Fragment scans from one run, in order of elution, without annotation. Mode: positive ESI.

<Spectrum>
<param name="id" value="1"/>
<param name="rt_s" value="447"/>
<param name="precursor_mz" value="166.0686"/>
<peak_mz>84.048 110.058 120.057 121.057 124.065 125.052 125.071 126.058 136.065 137.008 148.087 148.993 150.083 166.069</peak_mz>
<rel_int>4.2 8.2 4.2 4.0 100.0 11.3 6.8 3.3 3.7 4.5 4.2 4.9 4.0 79.1</rel_int>
</Spectrum>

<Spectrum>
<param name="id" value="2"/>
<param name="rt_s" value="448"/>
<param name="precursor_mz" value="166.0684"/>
<peak_mz>84.030 107.042 120.054 124.065 125.053 125.069 139.101 147.924 148.042 148.061 166.068</peak_mz>
<rel_int>5.2 4.2 6.1 91.8 5.4 17.4 5.9 5.6 4.7 7.7 100.0</rel_int>
</Spectrum>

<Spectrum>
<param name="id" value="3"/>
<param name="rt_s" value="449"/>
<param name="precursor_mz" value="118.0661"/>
<peak_mz>76.923 87.989 94.927 104.922 114.960 115.946 118.067</peak_mz>
<rel_int>7.9 2.1 11.2 4.3 5.6 3.9 100.0</rel_int>
</Spectrum>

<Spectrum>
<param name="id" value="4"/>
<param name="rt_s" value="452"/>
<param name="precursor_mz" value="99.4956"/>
<peak_mz>74.926 87.988 96.993 97.992</peak_mz>
<rel_int>13.9 92.8 100.0 11.3</rel_int>
</Spectrum>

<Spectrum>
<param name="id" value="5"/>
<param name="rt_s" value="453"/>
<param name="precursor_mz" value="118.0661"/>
<peak_mz>75.909 76.921 94.928 96.993 102.934 112.921 114.961 118.066</peak_mz>
<rel_int>5.2 2.9 16.3 11.6 3.2 3.4 6.4 100.0</rel_int>
</Spectrum>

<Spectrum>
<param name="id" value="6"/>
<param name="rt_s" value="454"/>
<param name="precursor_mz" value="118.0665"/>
<peak_mz>76.919 91.025 94.927 118.065</peak_mz>
<rel_int>12.3 6.1 15.2 100.0</rel_int>
</Spectrum>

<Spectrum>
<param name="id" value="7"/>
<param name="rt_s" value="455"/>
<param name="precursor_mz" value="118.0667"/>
<peak_mz>76.917 94.908 94.928 118.065</peak_mz>
<rel_int>6.3 7.1 28.1 100.0</rel_int>
</Spectrum>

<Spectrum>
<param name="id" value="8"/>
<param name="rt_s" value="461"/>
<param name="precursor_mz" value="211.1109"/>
<peak_mz>86.078 114.070 119.035 138.104 151.127 152.078 155.125 167.046 168.049 183.122 192.068 194.084 195.062 211.111</peak_mz>
<rel_int>31.5 11.8 4.6 8.2 6.9 4.9 7.7 5.9 5.9 14.3 5.4 6.6 5.6 100.0</rel_int>
</Spectrum>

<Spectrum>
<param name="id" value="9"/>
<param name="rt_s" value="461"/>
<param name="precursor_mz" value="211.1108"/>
<peak_mz>86.083 97.052 98.044 114.075 123.026 138.105 154.053 168.054 170.168 183.117 186.937 194.955 197.963 211.113</peak_mz>
<rel_int>16.1 12.3 16.7 6.6 7.3 7.3 17.7 19.2 8.5 12.9 7.6 7.3 6.9 100.0</rel_int>
</Spectrum>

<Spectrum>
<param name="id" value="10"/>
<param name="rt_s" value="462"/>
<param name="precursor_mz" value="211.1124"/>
<peak_mz>80.933 86.082 98.046 119.044 142.022 155.048 155.066 155.126 168.052 172.897 180.978 182.003 183.119 211.112</peak_mz>
<rel_int>7.9 11.7 6.0 7.9 6.4 6.2 9.8 6.9 15.5 6.0 6.2 6.0 15.5 100.0</rel_int>
</Spectrum>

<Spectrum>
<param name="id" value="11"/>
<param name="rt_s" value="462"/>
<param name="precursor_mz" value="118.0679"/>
<peak_mz>94.929 96.993 104.923 105.001 118.067</peak_mz>
<rel_int>40.6 10.7 4.0 8.2 100.0</rel_int>
</Spectrum>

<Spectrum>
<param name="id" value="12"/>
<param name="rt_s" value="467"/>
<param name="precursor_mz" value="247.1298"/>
<peak_mz>124.068 135.951 153.963 156.033 165.089 188.964 189.050 189.080 190.062 202.980 203.105 206.108 230.064 230.111</peak_mz>
<rel_int>100.0 16.9 8.8 11.0 9.7 7.5 8.1 12.0 7.8 8.4 8.1 10.7 10.4 11.0</rel_int>
</Spectrum>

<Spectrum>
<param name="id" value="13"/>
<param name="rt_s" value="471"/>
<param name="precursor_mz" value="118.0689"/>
<peak_mz>76.923 94.930 99.931 104.006 104.923 106.997 114.936 118.068</peak_mz>
<rel_int>8.7 4.7 4.7 8.9 11.0 7.6 5.2 100.0</rel_int>
</Spectrum>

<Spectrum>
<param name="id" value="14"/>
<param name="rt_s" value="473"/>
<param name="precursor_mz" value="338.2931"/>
<peak_mz>81.058 83.074 97.087 100.062 111.065 125.078 153.154 156.116 184.147 240.199 303.266 321.269 322.273 338.291</peak_mz>
<rel_int>8.6 16.7 11.6 8.6 10.2 13.2 8.6 9.5 15.5 15.3 16.7 20.7 14.1 100.0</rel_int>
</Spectrum>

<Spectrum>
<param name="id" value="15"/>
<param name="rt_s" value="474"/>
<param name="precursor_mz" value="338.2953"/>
<peak_mz>83.074 96.065 111.101 121.088 149.111 242.821 254.207 265.143 291.821 294.995 303.261 320.282 320.834 338.294</peak_mz>
<rel_int>11.3 10.9 15.7 23.4 16.9 12.9 10.9 11.7 12.9 12.1 22.6 10.5 10.9 100.0</rel_int>
</Spectrum>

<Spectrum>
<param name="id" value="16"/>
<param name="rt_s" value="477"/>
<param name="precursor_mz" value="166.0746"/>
<peak_mz>81.032 83.050 84.033 107.041 120.041 122.050 124.069 125.066 131.030 147.045 147.074 150.046 154.903 166.075</peak_mz>
<rel_int>5.4 9.6 8.9 4.0 3.8 3.4 100.0 17.4 3.1 4.0 3.6 4.9 4.2 98.2</rel_int>
</Spectrum>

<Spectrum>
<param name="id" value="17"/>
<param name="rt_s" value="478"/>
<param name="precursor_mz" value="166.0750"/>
<peak_mz>84.030 106.053 107.044 120.063 121.008 123.063 124.069 125.054 126.060 138.084 139.080 148.065 149.054 166.073</peak_mz>
<rel_int>5.5 6.1 18.1 5.1 4.1 7.9 95.6 9.3 5.1 4.9 8.5 10.5 7.7 100.0</rel_int>
</Spectrum>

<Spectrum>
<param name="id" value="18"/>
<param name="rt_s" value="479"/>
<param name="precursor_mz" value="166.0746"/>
<peak_mz>83.050 84.051 107.984 120.074 123.063 124.070 124.830 125.068 147.055 148.068 149.050 166.076</peak_mz>
<rel_int>6.5 4.6 4.6 7.3 5.2 100.0 3.4 21.0 4.8 9.9 6.0 97.6</rel_int>
</Spectrum>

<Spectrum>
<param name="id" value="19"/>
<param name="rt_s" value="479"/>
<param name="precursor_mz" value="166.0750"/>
<peak_mz>81.030 83.045 107.990 120.068 124.027 124.071 125.067 126.066 135.052 137.086 141.043 148.062 166.075</peak_mz>
<rel_int>1.8 3.1 3.1 14.6 2.6 84.6 7.6 5.6 5.3 3.1 3.1 3.8 100.0</rel_int>
</Spectrum>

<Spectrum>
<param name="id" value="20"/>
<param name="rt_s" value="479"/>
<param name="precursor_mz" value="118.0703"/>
<peak_mz>76.922 91.948 94.931 118.071</peak_mz>
<rel_int>21.4 8.0 11.0 100.0</rel_int>
</Spectrum>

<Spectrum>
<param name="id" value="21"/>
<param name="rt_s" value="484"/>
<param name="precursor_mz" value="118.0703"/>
<peak_mz>75.939 76.919 94.931 96.997 106.000 118.070</peak_mz>
<rel_int>7.6 21.5 22.4 19.8 12.7 100.0</rel_int>
</Spectrum>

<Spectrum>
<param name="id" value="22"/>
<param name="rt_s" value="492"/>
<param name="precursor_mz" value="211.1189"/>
<peak_mz>82.935 87.089 112.039 138.109 139.118 151.069 154.059 168.058 183.131 194.070 211.118</peak_mz>
<rel_int>8.9 7.9 7.2 10.8 7.2 20.0 5.9 19.0 7.5 5.9 100.0</rel_int>
</Spectrum>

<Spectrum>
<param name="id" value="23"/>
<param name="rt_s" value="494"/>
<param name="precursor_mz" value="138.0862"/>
<peak_mz>83.051 105.005 138.084</peak_mz>
<rel_int>16.8 9.5 100.0</rel_int>
</Spectrum>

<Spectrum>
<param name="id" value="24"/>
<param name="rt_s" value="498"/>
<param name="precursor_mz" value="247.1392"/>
<peak_mz>107.953 124.072 125.074 146.050 146.074 148.071 162.895 165.096 166.080 189.101 199.971 200.966 206.119</peak_mz>
<rel_int>9.6 100.0 18.8 6.8 6.5 9.6 5.8 33.2 8.9 6.8 19.9 11.6 6.2</rel_int>
</Spectrum>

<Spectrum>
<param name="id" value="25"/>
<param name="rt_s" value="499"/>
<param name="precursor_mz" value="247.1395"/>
<peak_mz>83.050 98.049 107.959 124.073 125.078 148.071 171.075 181.952 189.082 203.872 206.126 207.113 224.961 231.188</peak_mz>
<rel_int>6.0 4.2 4.4 100.0 9.7 8.6 5.5 4.4 5.3 5.3 6.9 10.8 5.1 6.4</rel_int>
</Spectrum>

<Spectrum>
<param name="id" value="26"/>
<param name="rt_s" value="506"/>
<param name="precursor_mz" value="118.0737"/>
<peak_mz>76.031 76.926 94.933 112.943 118.074</peak_mz>
<rel_int>7.1 22.9 12.9 3.7 100.0</rel_int>
</Spectrum>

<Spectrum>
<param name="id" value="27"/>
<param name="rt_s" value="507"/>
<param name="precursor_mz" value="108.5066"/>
<peak_mz>97.996 108.506</peak_mz>
<rel_int>100.0 96.9</rel_int>
</Spectrum>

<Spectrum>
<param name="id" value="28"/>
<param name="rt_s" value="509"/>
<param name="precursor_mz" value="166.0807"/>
<peak_mz>84.027 84.042 107.044 124.045 124.075 125.071 126.043 126.067 136.089 138.093 148.075 149.058 166.081</peak_mz>
<rel_int>3.1 3.2 3.2 4.9 100.0 13.2 3.5 3.2 2.0 3.6 3.8 9.3 91.1</rel_int>
</Spectrum>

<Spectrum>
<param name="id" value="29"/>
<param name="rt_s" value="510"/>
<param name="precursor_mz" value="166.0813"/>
<peak_mz>83.051 84.070 107.050 120.065 122.070 124.041 124.074 124.108 125.038 125.073 148.073 149.066 166.081</peak_mz>
<rel_int>7.7 2.7 7.4 4.3 3.2 3.5 100.0 4.0 3.6 12.9 8.9 3.3 94.7</rel_int>
</Spectrum>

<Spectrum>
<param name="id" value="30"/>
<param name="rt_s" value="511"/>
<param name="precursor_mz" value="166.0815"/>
<peak_mz>80.042 83.052 84.035 100.033 108.050 109.074 120.055 124.047 124.074 125.065 137.952 138.091 148.071 166.082</peak_mz>
<rel_int>3.7 3.5 7.4 2.4 2.9 3.4 2.4 7.4 79.0 11.2 2.6 3.7 11.1 100.0</rel_int>
</Spectrum>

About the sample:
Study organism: Escherichia coli
Acquired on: maXis 4G
Study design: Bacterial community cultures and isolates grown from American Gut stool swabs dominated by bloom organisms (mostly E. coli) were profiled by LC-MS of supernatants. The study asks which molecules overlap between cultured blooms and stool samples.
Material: culture supernatant
Extract: solid-phase extraction, methanol eluate
Medium: tryptic soy broth
Dataset: AMG Bloom Attack
Accession: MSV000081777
